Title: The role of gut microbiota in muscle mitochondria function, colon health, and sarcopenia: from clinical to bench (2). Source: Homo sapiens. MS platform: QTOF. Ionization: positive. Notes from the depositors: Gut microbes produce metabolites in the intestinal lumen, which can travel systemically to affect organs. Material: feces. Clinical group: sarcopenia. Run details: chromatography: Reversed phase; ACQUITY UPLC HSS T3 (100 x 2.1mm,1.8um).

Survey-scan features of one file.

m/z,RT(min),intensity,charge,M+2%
71.061,0.83,3.0e4,1,-
273.203,0.83,2.6e4,1,-
88.088,0.83,2.2e4,1,-
85.051,0.83,1.8e4,1,-
146.118,0.83,1.5e4,1,-
113.082,0.83,1.4e4,-,-
144.102,0.83,7.4e3,-,-
141.066,0.83,4.0e3,-,-
68.025,0.83,2.9e3,-,-
94.065,0.83,2.8e3,-,-
123.055,0.83,2.7e3,-,-
291.213,0.83,2.0e3,-,-
118.086,0.84,4.7e3,-,-
101.060,0.84,3.7e3,-,-
145.134,0.84,8.0e3,-,-
128.107,0.84,2.6e3,-,-
230.187,0.85,6.1e4,1,-
160.134,0.85,3.1e4,1,-
215.139,0.85,9.1e3,1,-
289.235,0.86,4.2e3,-,-
116.071,0.86,2.8e3,-,-
239.026,0.89,4.5e4,1,16
161.012,0.89,1.2e4,1,16
90.007,0.89,7.1e3,-,-
146.165,0.89,3.2e3,-,-
381.037,0.89,2.3e3,1,43
255.004,0.89,4.1e4,1,6
72.081,0.89,3.5e4,1,-
176.989,0.89,2.7e4,1,-
86.097,0.89,1.2e4,-,-
98.975,0.89,5.7e3,-,-
129.013,0.89,4.5e3,-,-
121.501,0.89,2.3e3,-,-
188.176,0.90,1.3e5,1,-
82.494,0.90,3.0e3,-,-
104.108,0.91,9.7e3,1,-
171.150,0.91,9.4e3,1,-
287.245,0.92,7.9e4,1,1
202.191,0.92,3.6e4,1,-
101.004,0.92,3.0e3,-,-
97.995,0.93,8.8e3,-,-
246.181,0.93,8.7e3,1,-
90.483,0.93,2.6e3,-,-
58.988,0.93,2.6e3,-,-
146.118,0.94,2.3e4,1,-
137.002,0.94,2.7e3,-,-
192.962,0.94,2.0e3,-,-
79.022,0.95,3.4e5,1,3
148.133,0.95,2.8e4,1,-
251.975,0.95,3.8e3,1,-
63.999,0.95,2.2e3,-,-
114.092,0.96,2.0e4,1,-
118.086,0.96,1.7e4,1,-
101.060,0.96,1.5e4,1,-
100.076,0.96,1.3e4,1,-
301.260,0.98,4.7e3,1,-
261.203,0.98,1.9e3,-,-
295.187,0.98,5.9e3,1,26
322.206,0.98,5.7e3,-,-
141.066,0.98,3.3e3,-,-
123.055,0.98,2.3e3,-,-
130.110,0.99,2.1e6,1,-
71.061,0.99,8.7e4,1,-
88.088,0.99,6.5e4,1,-
85.052,0.99,5.4e4,1,-
113.082,0.99,4.0e4,-,-
68.025,0.99,6.4e3,-,-
312.121,0.99,6.1e3,1,-
60.056,0.99,2.6e3,-,-
160.134,1.00,1.9e4,1,-
457.209,1.00,2.9e3,-,-
146.154,1.01,6.1e3,1,-
430.190,1.01,5.9e3,1,-
179.147,1.02,8.0e3,1,-
265.113,1.03,4.0e5,1,2
122.072,1.03,3.2e5,1,-
144.048,1.03,8.6e4,1,2
565.192,1.03,1.2e4,1,33
81.045,1.03,1.0e4,-,-
406.136,1.03,4.2e3,-,-
113.030,1.03,3.2e3,-,-
145.134,1.05,5.0e4,1,-
128.107,1.05,1.5e4,1,-
432.187,1.05,1.9e3,-,-
255.003,1.06,1.2e4,1,-
97.995,1.07,3.5e3,-,-
239.025,1.07,2.3e3,-,-
79.022,1.08,2.3e5,-,-
230.187,1.11,2.0e5,1,1
100.076,1.11,4.0e3,-,-
289.234,1.12,4.8e3,-,-
215.139,1.13,5.6e4,1,-
116.071,1.13,2.4e4,1,-
124.039,1.13,1.5e4,-,-
72.081,1.13,1.1e4,1,-
137.046,1.13,1.1e4,1,-
160.134,1.13,5.4e3,1,-
170.081,1.13,2.8e3,-,-
136.062,1.13,2.2e3,-,-
182.081,1.13,4.3e3,1,-
136.076,1.13,2.5e3,-,-
165.054,1.13,2.3e3,-,-
265.112,1.14,1.3e5,1,2
122.072,1.14,1.1e5,1,-
144.048,1.14,2.7e4,1,3
81.045,1.14,4.4e3,-,-
227.139,1.14,4.1e3,1,-
133.060,1.14,4.1e3,-,-
112.022,1.14,2.3e3,-,-
162.058,1.14,2.0e3,-,-
113.030,1.14,1.9e3,-,-
251.974,1.16,2.8e3,-,-
97.045,1.17,3.4e3,-,-
337.146,1.17,2.1e3,-,-
153.035,1.18,1.9e4,1,-
125.040,1.18,7.7e3,1,-
170.061,1.18,2.5e3,-,-
159.150,1.19,1.9e5,1,-
142.123,1.19,1.2e4,1,5
307.122,1.19,2.4e3,-,-
86.097,1.20,1.0e5,1,-
132.102,1.20,5.0e4,1,-
230.070,1.20,2.0e3,-,-
196.133,1.20,2.0e3,1,-
226.155,1.22,2.4e3,-,-
229.155,1.23,2.3e4,1,-
146.117,1.23,2.0e3,-,-
166.073,1.24,1.4e4,1,-
161.007,1.24,3.0e3,-,-
121.065,1.29,3.8e4,-,-
137.046,1.29,6.8e3,1,-
189.043,1.29,5.9e3,-,-
138.092,1.29,2.9e3,-,-
411.183,1.31,2.3e3,1,-
203.139,1.33,2.9e3,1,-
244.202,1.33,5.0e3,1,-
86.061,1.36,2.2e3,-,-
187.155,1.39,2.1e4,1,-
123.055,1.41,2.0e3,-,-
153.066,1.43,5.2e3,1,-
217.155,1.44,4.3e3,-,-
140.071,1.45,2.3e3,-,-
286.139,1.48,1.9e3,-,-
434.189,1.48,2.4e4,1,6
923.011,1.49,2.1e4,-,-
254.162,1.50,2.0e5,1,1
195.113,1.50,6.0e3,1,-
180.138,1.54,4.3e3,-,-
190.945,1.55,2.0e3,-,-
184.060,1.57,2.5e3,-,-
124.024,1.63,2.7e3,-,-
173.961,1.65,1.2e4,1,-
114.948,1.65,8.5e3,-,-
140.002,1.65,5.8e3,-,-
174.149,1.65,4.4e3,1,-
72.938,1.67,4.0e3,-,-
158.997,1.67,3.9e3,-,-
214.988,1.67,2.5e3,1,-
172.977,1.67,2.1e3,-,-
98.976,1.68,5.7e4,-,-
157.018,1.68,3.7e3,-,-
150.055,1.69,2.7e3,-,-
101.950,1.69,2.6e3,-,-
268.104,1.71,3.9e4,1,1
112.112,1.71,1.2e4,1,-
136.062,1.71,7.1e3,1,-
203.139,1.71,6.0e3,-,-
233.149,1.74,4.7e3,-,-
219.134,1.74,4.2e3,1,-
155.974,1.75,5.3e3,1,-
203.059,1.75,1.9e3,-,-
173.129,1.78,2.5e4,1,-
195.111,1.78,8.6e3,1,-
131.117,1.78,7.9e3,1,-
114.092,1.78,5.0e3,1,-
173.165,1.79,1.6e4,1,-
485.220,1.79,6.0e3,1,-
308.134,1.79,3.4e3,1,-
324.228,1.79,2.8e3,-,-
120.081,1.81,1.3e5,1,-
166.087,1.81,9.9e4,1,-
313.090,1.81,5.6e3,-,-
131.049,1.81,4.3e3,1,-
329.063,1.81,3.6e3,1,-
264.054,1.81,3.1e3,1,-
107.049,1.81,2.7e3,-,-
177.103,1.81,2.4e3,-,-
103.054,1.82,1.1e4,1,-
77.039,1.82,3.0e3,-,-
260.160,1.82,3.1e3,-,-
319.136,1.84,9.2e3,1,24
211.107,1.84,2.0e3,-,-
158.082,1.85,2.4e3,-,-
189.124,1.86,7.2e3,1,-
263.096,1.87,1.3e4,1,-
86.097,1.87,3.9e3,-,-
233.149,1.87,7.8e3,1,-
132.102,1.87,4.2e3,1,-
261.144,1.88,1.9e3,-,-
203.139,1.89,1.1e4,1,-
559.256,1.89,3.7e3,1,-
231.084,1.90,3.0e3,-,-
111.044,1.90,2.5e3,-,-
70.066,1.90,2.1e3,-,-
229.154,1.91,3.4e3,-,-
182.066,1.94,2.7e3,-,-
69.516,1.94,2.4e3,-,-
199.047,1.94,2.0e3,-,-
273.029,1.95,9.2e3,1,-
313.086,1.95,6.8e3,1,12
138.023,1.95,3.3e3,-,-
100.077,1.96,1.7e6,1,-
122.058,1.96,7.4e4,1,-
297.113,1.96,5.8e4,1,1
396.180,1.96,2.1e4,1,2
399.155,1.96,1.5e4,1,2
300.087,1.96,1.1e4,1,-
281.135,1.96,1.1e4,1,13
168.584,1.96,1.0e4,2,-
199.144,1.96,1.0e4,1,-
312.077,1.96,8.1e3,-,-
372.097,1.96,8.0e3,1,-
119.050,1.96,7.7e3,-,-
82.065,1.96,6.5e3,1,-
372.135,1.96,6.1e3,1,23
319.136,1.96,5.2e3,1,-
214.016,1.96,4.6e3,1,14
380.203,1.96,4.0e3,1,13
213.008,1.96,2.5e3,-,-
218.118,1.96,2.2e3,2,-
273.068,1.96,2.2e3,-,-
160.595,1.96,2.2e3,2,-
383.177,1.96,2.1e3,1,17
198.044,1.97,3.9e4,-,-
322.212,1.98,7.6e3,-,-
201.018,1.98,2.5e3,-,-
231.170,2.02,9.4e3,1,-
281.106,2.02,7.5e3,1,-
393.173,2.02,5.9e3,1,-
217.105,2.02,9.6e3,1,-
195.122,2.02,4.3e3,1,-
160.097,2.02,2.0e3,-,-
182.078,2.03,3.6e3,-,-
261.145,2.04,4.0e3,1,-
243.134,2.04,3.1e3,-,-
129.537,2.05,2.5e3,-,-
220.119,2.06,3.8e5,1,1
242.101,2.06,3.0e5,1,1
461.210,2.06,6.1e4,1,2
258.069,2.06,1.9e4,1,4
477.175,2.06,1.9e4,1,2
202.107,2.06,1.1e4,1,-
90.056,2.06,8.1e3,-,-
184.097,2.06,5.2e3,1,-
492.139,2.06,4.2e3,1,-
333.050,2.06,2.8e3,1,-
239.092,2.06,2.8e3,2,-
304.202,2.09,1.2e4,1,-
229.154,2.10,7.3e3,1,-
210.149,2.11,5.7e3,1,-
72.938,2.11,2.7e3,-,-
409.146,2.11,2.0e3,1,-
79.021,2.12,4.4e3,-,-
467.209,2.13,4.8e3,1,-
173.961,2.15,8.2e3,-,-
114.948,2.15,5.9e3,-,-
155.974,2.15,4.4e3,-,-
173.092,2.15,3.9e3,1,-
323.197,2.16,2.8e5,1,1
98.976,2.16,4.9e4,-,-
214.988,2.16,2.0e3,-,-
393.173,2.16,3.2e3,1,-
253.152,2.17,1.9e3,-,-
231.170,2.18,3.3e4,1,-
158.997,2.18,3.4e3,-,-
72.081,2.18,2.8e3,-,-
435.295,2.18,2.2e3,1,-
173.165,2.19,7.8e3,1,-
140.002,2.20,5.5e3,-,-
541.245,2.21,2.9e3,-,-
111.044,2.21,1.9e3,-,-
157.018,2.22,3.5e3,-,-
409.146,2.23,3.6e3,1,-
237.124,2.25,2.3e3,-,-
124.024,2.25,2.2e3,-,-
131.117,2.25,2.2e3,-,-
313.133,2.25,2.0e3,1,-
185.129,2.26,3.2e3,-,-
187.145,2.28,5.3e4,1,-
209.126,2.28,1.2e4,-,-
145.134,2.28,1.0e4,1,-
86.097,2.28,5.0e3,-,-
128.107,2.28,3.3e3,-,-
275.110,2.31,7.8e3,1,-
219.044,2.31,2.2e3,-,-
253.127,2.31,2.1e3,-,-
79.055,2.31,1.9e3,-,-
105.070,2.31,3.9e4,1,-
122.096,2.31,1.0e4,1,-
77.039,2.31,2.0e3,-,-
267.170,2.35,2.6e3,1,-
503.286,2.36,9.1e3,1,5
210.129,2.36,6.2e3,1,-
192.095,2.36,5.7e3,-,-
193.102,2.36,3.1e3,1,-
300.155,2.36,8.4e3,1,-
322.136,2.36,3.8e3,1,-
261.131,2.38,1.0e5,1,-
239.149,2.38,5.7e4,1,1
188.070,2.38,8.1e3,1,-
277.105,2.38,6.4e3,1,6
256.176,2.38,5.4e3,1,-
205.097,2.38,4.3e3,1,-
231.170,2.40,1.0e4,1,-
607.396,2.42,2.0e4,1,4
154.097,2.42,1.4e4,1,-
304.203,2.43,4.1e5,1,1
200.047,2.43,9.5e3,1,24
154.042,2.43,7.5e3,1,29
97.076,2.43,3.8e3,-,-
144.048,2.48,1.6e4,1,3
187.180,2.50,5.0e3,1,-
480.087,2.50,1.9e3,1,-
281.106,2.52,6.8e3,1,-
463.164,2.52,3.0e3,1,-
324.101,2.55,7.9e3,1,4
265.155,2.56,3.8e3,1,-
101.950,2.60,2.6e3,-,-
86.096,2.60,2.2e3,-,-
207.149,2.61,1.4e4,1,-
245.186,2.61,1.3e4,1,-
319.136,2.61,9.5e3,1,-
314.181,2.61,3.8e3,1,-
297.154,2.61,2.0e3,-,-
165.138,2.64,2.3e3,-,-
305.157,2.66,9.8e4,1,1
300.202,2.66,5.0e4,1,-
283.175,2.66,3.7e4,1,2
321.131,2.66,7.0e3,1,-
267.080,2.68,2.2e3,-,-
295.165,2.70,3.4e3,1,-
201.160,2.71,1.8e4,1,-
223.142,2.71,5.0e3,1,-
145.133,2.71,2.6e3,-,-
370.106,2.74,6.3e3,1,-
281.106,2.74,4.9e3,1,-
444.243,2.74,1.8e3,1,-
408.195,2.75,7.9e3,1,4
265.155,2.75,2.0e3,1,-
245.186,2.76,1.4e4,1,-
114.092,2.76,3.6e3,-,-
334.212,2.77,5.2e3,1,-
144.081,2.80,1.6e5,1,-
161.108,2.80,1.2e4,1,-
298.097,2.81,1.3e4,1,3
136.062,2.82,2.0e3,-,-
196.097,2.83,5.8e3,1,-
442.196,2.83,2.3e3,1,-
256.190,2.84,6.0e3,1,-
233.128,2.84,1.8e3,-,-
245.186,2.85,9.8e3,-,-
314.175,2.85,3.3e3,1,-
363.162,2.85,6.2e3,1,-
358.207,2.85,5.5e3,1,22
389.254,2.88,2.1e3,1,-
344.228,2.89,7.6e4,1,1
349.184,2.89,5.5e4,1,1
327.201,2.89,1.4e4,1,-
365.157,2.89,6.1e3,1,11
506.191,2.90,7.2e3,1,4
234.133,2.93,9.4e3,1,-
256.116,2.93,4.4e3,1,-
207.149,2.94,2.0e3,-,-
541.337,2.95,2.8e3,1,-
296.161,2.96,5.9e3,1,-
266.175,2.97,2.5e3,-,-
245.186,3.00,1.3e4,1,-
293.099,3.03,3.2e3,1,-
195.111,3.03,2.0e3,-,-
110.065,3.04,1.4e4,1,-
185.097,3.04,2.9e3,-,-
82.071,3.04,2.5e3,-,-
402.233,3.05,5.8e3,1,-
407.188,3.05,4.5e3,1,-
525.266,3.07,4.6e3,1,-
388.255,3.08,1.8e5,1,1
393.210,3.08,9.9e4,1,1
371.228,3.08,1.4e4,1,-
409.183,3.08,1.3e4,1,6
446.227,3.08,3.1e3,-,-
272.270,3.09,2.7e3,1,-
539.323,3.10,3.5e4,1,3
258.133,3.10,2.3e3,-,-
279.170,3.11,4.9e3,1,-
226.107,3.11,2.7e3,-,-
204.123,3.12,3.2e3,-,-
330.238,3.12,2.0e3,-,-
340.175,3.15,4.1e3,1,-
377.145,3.16,4.8e3,1,-
525.266,3.16,4.7e3,1,-
